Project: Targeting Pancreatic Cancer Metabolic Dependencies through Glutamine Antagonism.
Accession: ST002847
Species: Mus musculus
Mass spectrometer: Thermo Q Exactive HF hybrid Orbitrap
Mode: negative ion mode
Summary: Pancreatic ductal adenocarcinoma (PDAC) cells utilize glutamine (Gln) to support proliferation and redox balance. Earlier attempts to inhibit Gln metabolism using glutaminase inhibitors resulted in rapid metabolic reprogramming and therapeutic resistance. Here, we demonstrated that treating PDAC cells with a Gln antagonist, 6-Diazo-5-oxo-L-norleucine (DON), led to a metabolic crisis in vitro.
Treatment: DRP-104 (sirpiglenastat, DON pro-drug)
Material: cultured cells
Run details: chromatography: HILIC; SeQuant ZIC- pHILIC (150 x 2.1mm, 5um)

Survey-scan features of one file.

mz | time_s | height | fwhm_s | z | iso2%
121.9401 | 1484 | 1.7e5 | 24 | - | -
78.0227 | 1484 | 1.5e5 | 26 | - | -
487.3976 | 1484 | 1.4e5 | 24 | - | -
121.8879 | 1484 | 1.2e5 | 24 | - | -
241.9203 | 1484 | 1.2e5 | 13 | - | -
121.8642 | 1484 | 1.1e5 | 23 | - | -
77.9968 | 1484 | 9.9e4 | 19 | - | -
167.9597 | 1484 | 9.6e4 | 31 | - | -
78.0195 | 1484 | 9.3e4 | 25 | - | -
162.5077 | 1484 | 9.1e4 | 26 | - | -
216.7016 | 1484 | 9.1e4 | 23 | - | -
82.9723 | 1484 | 8.8e4 | 26 | - | -
402.8820 | 1484 | 8.7e4 | 14 | - | -
78.0078 | 1484 | 8.6e4 | 27 | - | -
180.9252 | 1484 | 8.6e4 | 30 | - | -
601.8025 | 1484 | 8.1e4 | 15 | - | -
93.7315 | 1484 | 8.0e4 | 18 | - | -
161.9508 | 1484 | 7.8e4 | 30 | - | -
77.9677 | 1484 | 7.6e4 | 30 | - | -
970.6778 | 1484 | 7.4e4 | 17 | - | -
111.5011 | 1484 | 6.9e4 | 16 | - | -
877.7042 | 1484 | 6.6e4 | 10 | - | -
94.2899 | 1484 | 5.5e4 | 16 | - | -
93.7895 | 1484 | 4.5e4 | 22 | - | -
77.9994 | 1486 | 2.0e5 | 14 | - | -
121.8684 | 1486 | 1.9e5 | 19 | - | -
77.9892 | 1486 | 1.9e5 | 9 | - | -
140.9464 | 1486 | 1.8e5 | 22 | - | -
506.6227 | 1486 | 1.8e5 | 22 | - | -
78.0343 | 1486 | 1.7e5 | 11 | - | -
454.3504 | 1486 | 1.6e5 | 23 | 2 | -
374.8876 | 1486 | 1.4e5 | 17 | - | -
190.9538 | 1486 | 1.4e5 | 33 | - | -
256.9260 | 1486 | 1.3e5 | 24 | - | -
121.9386 | 1486 | 1.3e5 | 23 | - | -
93.7300 | 1486 | 1.1e5 | 17 | - | -
78.0195 | 1486 | 1.0e5 | 24 | - | -
78.0332 | 1486 | 1.0e5 | 17 | - | -
121.8495 | 1486 | 9.9e4 | 21 | - | -
77.9875 | 1486 | 9.4e4 | 22 | - | -
333.4510 | 1486 | 8.6e4 | 19 | - | -
612.5211 | 1486 | 8.3e4 | 18 | - | -
398.9757 | 1486 | 8.2e4 | 15 | - | -
77.9833 | 1486 | 7.9e4 | 22 | - | -
79.9976 | 1486 | 7.5e4 | 32 | - | -
93.0175 | 1486 | 5.7e4 | 26 | - | -
121.9412 | 1488 | 1.9e5 | 23 | - | -
507.0370 | 1488 | 1.5e5 | 19 | - | -
162.8832 | 1488 | 1.4e5 | 27 | - | -
100.0001 | 1488 | 1.3e5 | 25 | - | -
864.7140 | 1488 | 1.3e5 | 21 | - | -
520.8441 | 1488 | 1.2e5 | 25 | - | -
134.9719 | 1488 | 1.2e5 | 22 | - | -
205.9649 | 1488 | 1.1e5 | 20 | - | -
506.6285 | 1488 | 1.0e5 | 20 | - | -
77.9798 | 1488 | 9.7e4 | 25 | - | -
772.2405 | 1488 | 9.7e4 | 11 | - | -
161.9749 | 1488 | 9.6e4 | 15 | - | -
206.8962 | 1488 | 8.8e4 | 24 | - | -
284.2667 | 1488 | 7.6e4 | 24 | - | -
547.0547 | 1488 | 7.5e4 | 13 | - | -
102.9885 | 1488 | 5.4e4 | 15 | - | -
81.0139 | 1488 | 4.7e4 | 19 | - | -
78.0369 | 1489 | 1.7e5 | 23 | - | -
78.0174 | 1489 | 1.5e5 | 19 | - | -
378.8850 | 1489 | 1.5e5 | 19 | - | -
527.3279 | 1489 | 1.4e5 | 15 | - | -
166.9167 | 1489 | 1.3e5 | 22 | - | -
487.7594 | 1489 | 1.2e5 | 26 | - | -
121.9050 | 1489 | 1.2e5 | 26 | - | -
487.4077 | 1489 | 1.0e5 | 24 | - | -
296.9180 | 1489 | 1.0e5 | 22 | - | -
206.8949 | 1489 | 1.0e5 | 29 | - | -
216.7058 | 1489 | 8.5e4 | 12 | - | -
78.0312 | 1489 | 7.9e4 | 30 | - | -
303.9079 | 1489 | 7.8e4 | 19 | - | -
78.0589 | 1489 | 6.9e4 | 21 | - | -
77.9863 | 1489 | 6.7e4 | 28 | - | -
228.1799 | 1489 | 5.7e4 | 13 | - | -
121.9015 | 1491 | 2.0e5 | 24 | - | -
121.8512 | 1491 | 1.9e5 | 17 | - | -
78.0165 | 1491 | 1.8e5 | 21 | - | -
121.9034 | 1491 | 1.8e5 | 18 | - | -
78.0284 | 1491 | 1.5e5 | 22 | - | -
78.0199 | 1491 | 1.5e5 | 23 | - | -
185.9750 | 1491 | 1.5e5 | 22 | - | -
162.4681 | 1491 | 1.4e5 | 20 | - | -
121.9108 | 1491 | 1.3e5 | 20 | - | -
313.9167 | 1491 | 1.2e5 | 28 | - | -
78.0051 | 1491 | 1.2e5 | 13 | - | -
183.9830 | 1491 | 1.1e5 | 23 | - | -
229.7526 | 1491 | 1.1e5 | 21 | - | -
207.9524 | 1491 | 1.1e5 | 28 | - | -
121.8664 | 1491 | 1.0e5 | 26 | - | -
228.1142 | 1491 | 1.0e5 | 17 | - | -
121.9290 | 1491 | 1.0e5 | 27 | - | -
121.9090 | 1491 | 1.0e5 | 29 | - | -
121.8296 | 1491 | 9.6e4 | 24 | - | -
121.8792 | 1491 | 9.4e4 | 27 | - | -
121.9075 | 1491 | 8.7e4 | 30 | - | -
121.8806 | 1491 | 7.6e4 | 8 | - | -
77.9791 | 1491 | 7.3e4 | 26 | - | -
202.8992 | 1491 | 5.7e4 | 31 | - | -
93.7280 | 1491 | 5.5e4 | 31 | - | -
163.4521 | 1492 | 1.4e5 | 32 | - | -
121.8528 | 1494 | 1.3e5 | 9 | - | -
166.9177 | 1494 | 1.1e5 | 29 | - | -
207.0042 | 1494 | 6.9e4 | 14 | - | -
78.0595 | 1494 | 6.1e4 | 9 | - | -
507.0415 | 1494 | 6.0e4 | 7 | - | -
78.0374 | 1495 | 1.3e5 | 15 | - | -
121.9076 | 1495 | 7.4e4 | 11 | - | -
401.0072 | 1497 | 1.9e5 | 12 | - | -
121.9226 | 1497 | 1.6e5 | 22 | - | -
162.8843 | 1497 | 7.6e4 | 19 | - | -
78.0391 | 1497 | 7.5e4 | 22 | - | -
78.0074 | 1497 | 5.6e4 | 13 | - | -
121.9208 | 1498 | 1.4e5 | 30 | - | -
77.9945 | 1498 | 8.8e4 | 33 | - | -
244.9048 | 1498 | 8.5e4 | 17 | - | -
121.8536 | 1498 | 6.9e4 | 15 | - | -
91.0051 | 1498 | 6.7e4 | 28 | - | -
121.9427 | 1498 | 5.6e4 | 10 | - | -
121.8699 | 1498 | 4.9e4 | 10 | - | -
121.8753 | 1499 | 2.0e5 | 10 | - | -
78.0145 | 1499 | 1.9e5 | 9 | - | -
78.0377 | 1499 | 1.1e5 | 6 | - | -
166.9961 | 1499 | 7.1e4 | 10 | - | -
121.8526 | 1499 | 7.0e4 | 6 | - | -
168.9602 | 1499 | 3.5e4 | 10 | - | -
93.0331 | 1499 | 3.5e4 | 9 | - | -
212.9572 | 1499 | 3.1e4 | 10 | - | -
158.9429 | 1499 | 2.9e4 | 15 | - | -
141.0077 | 1500 | 1.6e5 | 22 | - | -
94.9959 | 1500 | 6.7e4 | 14 | - | -
125.8981 | 1500 | 5.0e4 | 14 | - | -
233.1540 | 1500 | 4.6e4 | 15 | - | -
80.0236 | 1500 | 4.5e4 | 11 | - | -
178.9329 | 1500 | 3.4e4 | 10 | - | -
217.8349 | 1500 | 3.3e4 | 11 | - | -
140.9470 | 1502 | 1.4e5 | 10 | - | -
94.9626 | 1502 | 7.2e4 | 25 | - | -
215.8369 | 1502 | 5.2e4 | 99 | - | -
79.9978 | 1502 | 4.3e4 | 10 | - | -
141.9801 | 1502 | 3.8e4 | 8 | - | -
127.8960 | 1502 | 3.0e4 | 24 | - | -
78.0017 | 1504 | 1.2e5 | 7 | - | -
312.0107 | 1504 | 3.9e4 | 11 | - | -
732.0900 | 1504 | 3.5e4 | 6 | - | -
91.0364 | 1505 | 7.0e4 | 11 | - | -
204.9122 | 1505 | 4.8e4 | 19 | - | -
121.8990 | 1507 | 1.0e5 | 6 | - | -
121.8771 | 1507 | 9.0e4 | 5 | - | -
157.1220 | 1507 | 3.4e4 | 26 | - | -
163.9627 | 1508 | 1.8e5 | 6 | - | -
284.2669 | 1508 | 3.9e4 | 76 | - | -
206.0458 | 1508 | 3.7e4 | 13 | - | -
170.9958 | 1508 | 3.3e4 | 11 | - | -
198.8639 | 1508 | 3.3e4 | 12 | - | -
844.7202 | 1510 | 2.8e4 | 13 | - | -
157.1227 | 1512 | 3.3e4 | 49 | - | -
487.5842 | 1512 | 2.9e4 | 10 | - | -
91.0368 | 1513 | 6.1e4 | 21 | - | -
114.9005 | 1513 | 3.4e4 | 45 | - | -
94.9630 | 1516 | 7.3e4 | 16 | - | -
93.0177 | 1517 | 5.8e4 | 53 | - | -
135.9698 | 1517 | 3.2e4 | 32 | - | -
114.9351 | 1518 | 2.0e5 | 21 | - | -
125.8987 | 1518 | 1.3e5 | 62 | - | -
196.8661 | 1521 | 1.0e5 | 133 | - | -
94.9625 | 1521 | 8.2e4 | 15 | - | -
156.9076 | 1527 | 5.1e4 | 32 | 1 | 25
116.9274 | 1528 | 1.6e5 | 22 | - | -
408.8538 | 1529 | 7.8e4 | 13 | - | -
375.8679 | 1529 | 6.8e4 | 10 | - | -
355.8719 | 1531 | 6.7e4 | 11 | - | -
522.8047 | 1531 | 4.2e4 | 10 | - | -
232.9239 | 1531 | 4.0e4 | 26 | - | -
562.7973 | 1531 | 2.8e4 | 11 | - | -
456.8332 | 1532 | 6.4e4 | 11 | - | -
194.9052 | 1532 | 5.9e4 | 24 | - | -
173.9567 | 1532 | 3.4e4 | 18 | 1 | -
350.8695 | 1534 | 1.9e5 | 11 | - | -
167.0568 | 1534 | 2.8e4 | 54 | - | -
284.8977 | 1534 | 2.7e4 | 13 | - | -
310.8772 | 1535 | 1.8e5 | 11 | - | -
472.8071 | 1535 | 3.9e4 | 10 | - | -
424.8282 | 1535 | 3.1e4 | 9 | - | -
95.9790 | 1538 | 1.7e5 | 32 | - | -
178.9333 | 1538 | 1.6e5 | 13 | - | -
366.8432 | 1538 | 1.1e5 | 10 | - | -
94.9627 | 1538 | 9.6e4 | 17 | - | -
432.8147 | 1538 | 9.5e4 | 10 | 1 | 7
127.9828 | 1538 | 2.8e4 | 16 | - | -
166.0144 | 1538 | 2.8e4 | 17 | - | -
326.8510 | 1539 | 1.5e5 | 11 | 1 | 11
448.7886 | 1539 | 6.8e4 | 10 | - | -
488.7811 | 1539 | 3.5e4 | 9 | - | -
382.8169 | 1541 | 7.7e4 | 13 | - | -
464.7626 | 1542 | 4.6e4 | 13 | - | -
342.8247 | 1544 | 1.2e5 | 14 | 1 | -
94.9960 | 1545 | 9.5e4 | 16 | - | -
398.7908 | 1546 | 6.8e4 | 40 | - | -
480.7362 | 1546 | 5.2e4 | 37 | - | -
91.0057 | 1546 | 4.7e4 | 10 | - | -
116.9811 | 1548 | 6.4e4 | 10 | - | -
156.9510 | 1548 | 3.3e4 | 31 | - | -
72.9571 | 1549 | 4.4e4 | 18 | - | -
182.9305 | 1549 | 4.0e4 | 35 | - | -
94.9962 | 1552 | 9.3e4 | 11 | - | -
116.9812 | 1552 | 8.2e4 | 10 | - | -
91.0365 | 1552 | 5.7e4 | 23 | - | -
72.9800 | 1552 | 4.5e4 | 29 | - | -
96.0014 | 1552 | 4.0e4 | 10 | - | -
292.8271 | 1553 | 1.7e5 | 23 | - | -
97.9825 | 1555 | 8.8e4 | 21 | - | -
430.7386 | 1555 | 4.1e4 | 22 | - | -
74.9667 | 1556 | 8.9e4 | 24 | - | -
91.0050 | 1556 | 5.8e4 | 15 | - | -
198.9045 | 1558 | 1.7e5 | 19 | - | -
376.7704 | 1559 | 3.3e4 | 23 | - | -
278.8511 | 1559 | 3.3e4 | 39 | - | -
294.8249 | 1559 | 3.2e4 | 26 | - | -
512.6839 | 1559 | 3.1e4 | 19 | - | -
374.7723 | 1560 | 1.1e5 | 22 | - | -
360.7963 | 1560 | 3.6e4 | 33 | - | -
72.9795 | 1560 | 3.5e4 | 18 | - | -
169.0975 | 1562 | 8.0e4 | 46 | - | -
96.0017 | 1563 | 3.4e4 | 18 | - | -
89.0417 | 1564 | 1.3e5 | 168 | - | -
496.7100 | 1564 | 5.2e4 | 28 | 1 | -
336.8167 | 1564 | 3.1e4 | 26 | - | -
414.7647 | 1566 | 7.6e4 | 32 | - | -
116.9360 | 1566 | 5.3e4 | 12 | - | -
91.0056 | 1566 | 4.7e4 | 12 | - | -
114.9351 | 1567 | 1.8e5 | 58 | - | -
358.7987 | 1570 | 1.6e5 | 33 | 1 | -
94.9965 | 1570 | 9.4e4 | 14 | - | -
116.9815 | 1571 | 7.0e4 | 23 | - | -
91.0368 | 1573 | 5.3e4 | 23 | - | -
94.9962 | 1574 | 1.0e5 | 7 | - | -
94.9623 | 1575 | 7.5e4 | 10 | - | -
91.0049 | 1577 | 5.0e4 | 12 | - | -
166.0139 | 1577 | 2.9e4 | 12 | - | -
382.8170 | 1578 | 7.0e4 | 15 | - | -
326.8509 | 1579 | 1.1e5 | 19 | - | -
125.8988 | 1579 | 1.1e5 | 19 | - | -
91.0369 | 1579 | 5.3e4 | 6 | - | -
91.0056 | 1579 | 4.8e4 | 6 | - | -
448.7890 | 1579 | 3.8e4 | 18 | - | -
92.0241 | 1579 | 3.3e4 | 162 | - | -
127.9834 | 1579 | 3.0e4 | 17 | - | -
128.0357 | 1579 | 2.7e4 | 32 | - | -
432.8147 | 1584 | 3.5e4 | 22 | - | -
178.9333 | 1585 | 1.6e5 | 24 | - | -
139.0060 | 1585 | 7.9e4 | 25 | - | -
366.8434 | 1585 | 5.8e4 | 20 | - | -
94.9626 | 1586 | 1.1e5 | 25 | - | -
135.0285 | 1591 | 2.8e4 | 58 | - | -
310.8772 | 1592 | 1.2e5 | 29 | - | -
91.0050 | 1592 | 5.2e4 | 17 | - | -
94.9969 | 1592 | 4.9e4 | 7 | - | -
350.8693 | 1593 | 8.0e4 | 38 | - | -
125.8987 | 1593 | 7.2e4 | 13 | - | -
416.8410 | 1593 | 4.0e4 | 36 | - | -
114.9351 | 1596 | 1.3e5 | 11 | - | -
121.9026 | 1596 | 2.8e4 | 15 | - | -
139.0060 | 1598 | 7.0e4 | 11 | - | -
114.9351 | 1605 | 1.4e5 | 17 | - | -
165.0186 | 1605 | 4.0e4 | 36 | - | -
91.0371 | 1606 | 4.7e4 | 8 | - | -
91.0057 | 1606 | 4.4e4 | 10 | - | -
172.9992 | 1606 | 3.4e4 | 8 | - | -
172.9171 | 1606 | 3.3e4 | 10 | - | -
155.9456 | 1606 | 2.8e4 | 22 | - | -
166.0931 | 1606 | 2.8e4 | 13 | - | -
155.9463 | 1607 | 3.6e4 | 43 | - | -
91.0366 | 1609 | 5.6e4 | 18 | - | -
167.0569 | 1609 | 3.5e4 | 35 | - | -
76.9811 | 1609 | 3.0e4 | 18 | - | -
128.0350 | 1610 | 3.1e4 | 93 | - | -
168.0497 | 1610 | 2.8e4 | 26 | - | -
139.0060 | 1611 | 9.0e4 | 17 | - | -
94.9631 | 1614 | 1.1e5 | 22 | - | -
165.0185 | 1614 | 4.5e4 | 32 | 1 | -
400.8669 | 1616 | 4.3e4 | 105 | - | -
140.9770 | 1617 | 4.1e4 | 99 | - | -
94.9963 | 1618 | 1.1e5 | 39 | - | -
172.9980 | 1618 | 4.2e4 | 18 | - | -
166.0920 | 1618 | 3.4e4 | 18 | - | -
114.9351 | 1620 | 1.3e5 | 5 | - | -
94.9626 | 1624 | 1.1e5 | 11 | - | -
94.9966 | 1624 | 6.2e4 | 8 | - | -
166.0142 | 1624 | 3.3e4 | 19 | - | -
93.0177 | 1627 | 5.2e4 | 66 | - | -
167.0569 | 1627 | 3.7e4 | 48 | - | -
172.9991 | 1627 | 3.7e4 | 7 | - | -
166.0930 | 1627 | 3.1e4 | 10 | - | -
94.9963 | 1628 | 1.1e5 | 4 | - | -
121.9059 | 1631 | 2.8e4 | 6 | - | -
94.9627 | 1632 | 1.1e5 | 6 | - | -
94.9960 | 1633 | 1.1e5 | 8 | - | -
168.0493 | 1635 | 3.1e4 | 98 | - | -
127.9827 | 1636 | 3.2e4 | 27 | - | -
166.0155 | 1642 | 3.2e4 | 11 | - | -
91.0051 | 1644 | 5.9e4 | 27 | - | -
172.9157 | 1644 | 4.6e4 | 27 | - | -
76.9566 | 1644 | 2.9e4 | 27 | - | -
128.0349 | 1647 | 2.8e4 | 49 | - | -
121.9062 | 1647 | 2.7e4 | 15 | - | -
94.9628 | 1648 | 1.2e5 | 22 | - | -
114.9351 | 1650 | 1.4e5 | 29 | - | -
114.9352 | 1654 | 1.3e5 | 25 | - | -
94.9631 | 1654 | 1.2e5 | 7 | - | -
125.8988 | 1654 | 8.5e4 | 99 | - | -
94.9966 | 1655 | 1.1e5 | 8 | - | -
168.0496 | 1655 | 2.9e4 | 22 | - | -
91.0371 | 1657 | 4.9e4 | 16 | - | -
172.9995 | 1657 | 3.8e4 | 16 | - | -
172.9171 | 1657 | 3.8e4 | 12 | - | -
155.9459 | 1657 | 3.7e4 | 91 | - | -
139.0060 | 1659 | 9.7e4 | 54 | - | -
94.9627 | 1662 | 1.1e5 | 6 | - | -
91.0051 | 1662 | 5.4e4 | 7 | - | -
172.9156 | 1662 | 4.3e4 | 7 | - | -
166.0143 | 1662 | 3.2e4 | 8 | - | -
127.9826 | 1662 | 2.9e4 | 8 | - | -
121.9038 | 1664 | 2.7e4 | 11 | - | -
121.9054 | 1666 | 2.9e4 | 7 | - | -
91.0055 | 1668 | 5.9e4 | 15 | - | -
172.9160 | 1668 | 4.4e4 | 10 | - | -
166.0154 | 1668 | 3.3e4 | 17 | - | -
127.9832 | 1668 | 3.0e4 | 13 | - | -
76.9567 | 1668 | 2.7e4 | 10 | - | -
155.9462 | 1671 | 3.8e4 | 102 | - | -
156.9433 | 1672 | 2.7e4 | 7 | - | -
89.0417 | 1678 | 1.3e5 | 44 | - | -
94.9962 | 1678 | 1.2e5 | 10 | - | -
139.0060 | 1679 | 9.9e4 | 33 | - | -
91.0049 | 1679 | 5.2e4 | 15 | - | -
128.0351 | 1679 | 3.0e4 | 91 | - | -
93.0177 | 1680 | 5.3e4 | 87 | - | -
94.9963 | 1682 | 1.2e5 | 18 | - | -
91.0366 | 1682 | 5.6e4 | 19 | - | -
172.9981 | 1682 | 4.7e4 | 19 | - | -
76.9812 | 1682 | 3.0e4 | 23 | - | -
114.9351 | 1683 | 1.2e5 | 23 | - | -
167.0570 | 1683 | 3.7e4 | 58 | - | -
166.0920 | 1684 | 3.3e4 | 19 | - | -
156.9427 | 1686 | 4.3e4 | 29 | - | -
94.9631 | 1689 | 1.1e5 | 15 | - | -
172.9170 | 1689 | 3.9e4 | 17 | - | -
167.0568 | 1690 | 3.3e4 | 74 | - | -
166.0922 | 1693 | 3.4e4 | 23 | - | -
121.9080 | 1693 | 2.8e4 | 15 | - | -
94.9963 | 1694 | 1.2e5 | 18 | - | -
91.0368 | 1694 | 5.8e4 | 19 | - | -
172.9986 | 1694 | 4.2e4 | 32 | - | -
168.0494 | 1694 | 3.0e4 | 48 | - | -
76.9813 | 1696 | 2.7e4 | 15 | - | -
94.9625 | 1701 | 9.7e4 | 7 | - | -
172.9976 | 1702 | 3.6e4 | 12 | - | -
76.9811 | 1705 | 2.8e4 | 12 | - | -
165.0187 | 1706 | 5.4e4 | 18 | - | -
91.0365 | 1706 | 5.4e4 | 12 | - | -
94.9965 | 1711 | 1.1e5 | 7 | - | -
91.0057 | 1711 | 4.9e4 | 12 | - | -
172.9170 | 1711 | 3.6e4 | 15 | - | -
91.0369 | 1712 | 6.0e4 | 5 | - | -
134.9719 | 1712 | 3.4e4 | 138 | - | -
154.9585 | 1715 | 3.4e4 | 118 | - | -
91.0364 | 1716 | 4.7e4 | 7 | - | -
172.9975 | 1716 | 3.2e4 | 8 | - | -
166.0143 | 1716 | 3.2e4 | 8 | - | -
94.9627 | 1717 | 1.1e5 | 18 | - | -
125.8988 | 1717 | 7.1e4 | 63 | - | -
91.0051 | 1717 | 5.8e4 | 8 | - | -
127.9826 | 1717 | 2.7e4 | 8 | - | -
94.9967 | 1720 | 9.9e4 | 20 | - | -
172.9158 | 1724 | 4.3e4 | 23 | - | -
127.9828 | 1724 | 2.7e4 | 33 | - | -
114.9351 | 1727 | 9.9e4 | 14 | - | -
140.9770 | 1727 | 4.0e4 | 80 | - | -
168.0495 | 1727 | 2.7e4 | 24 | - | -
168.0493 | 1730 | 3.0e4 | 38 | - | -
139.0060 | 1732 | 1.0e5 | 60 | - | -
166.0152 | 1732 | 3.4e4 | 22 | - | -
94.9629 | 1736 | 1.1e5 | 43 | - | -
114.9351 | 1739 | 1.1e5 | 17 | - | -
93.0177 | 1739 | 5.2e4 | 60 | - | -
94.9963 | 1741 | 1.1e5 | 18 | - | -
91.0368 | 1741 | 5.5e4 | 14 | - | -
172.9987 | 1741 | 4.2e4 | 39 | - | -
166.0923 | 1741 | 3.2e4 | 25 | - | -
121.9094 | 1742 | 2.7e4 | 7 | - | -
94.9969 | 1746 | 7.1e4 | 11 | - | -
167.0571 | 1746 | 3.5e4 | 48 | - | -
114.9351 | 1752 | 9.7e4 | 40 | - | -
156.9427 | 1754 | 3.1e4 | 63 | - | -
76.9811 | 1754 | 2.7e4 | 11 | - | -
